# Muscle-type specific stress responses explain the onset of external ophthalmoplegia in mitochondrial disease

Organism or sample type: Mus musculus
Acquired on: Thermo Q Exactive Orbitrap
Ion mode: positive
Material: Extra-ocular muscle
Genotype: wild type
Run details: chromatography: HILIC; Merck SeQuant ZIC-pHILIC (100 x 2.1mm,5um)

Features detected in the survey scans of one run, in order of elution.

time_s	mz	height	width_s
617	332.147	2.0e5	9
617	149.023	2.0e5	13
617	193.134	1.6e5	10
617	275.036	1.4e5	8
617	156.077	1.2e5	14
617	216.087	1.1e5	9
617	337.079	1.0e5	9
617	192.159	9.2e4	21
618	88.076	8.8e5	45
618	120.070	4.0e5	10
618	138.600	3.2e5	12
618	175.071	3.2e5	9
618	230.044	2.8e5	9
618	233.113	2.4e5	8
618	163.978	2.4e5	9
618	95.060	1.5e5	6
618	178.123	1.4e5	12
619	495.109	8.7e5	12
619	170.058	7.0e5	10
619	146.980	4.1e5	31
619	620.124	3.6e5	10
619	246.022	3.0e5	12
619	370.094	1.9e5	9
619	330.010	1.8e5	8
620	559.158	2.1e6	10
620	206.048	5.3e5	10
621	251.049	3.1e5	6
621	118.122	2.9e5	7
621	362.084	2.5e5	7
621	129.066	2.1e5	10
621	229.085	1.7e5	8
621	126.004	1.2e5	6
623	144.982	1.1e6	26
623	413.998	1.9e5	6
623	84.064	1.7e5	40
624	58.065	6.9e5	13
624	126.012	5.6e5	12
624	630.074	4.8e5	9
624	687.096	4.8e5	13
624	69.563	4.5e5	13
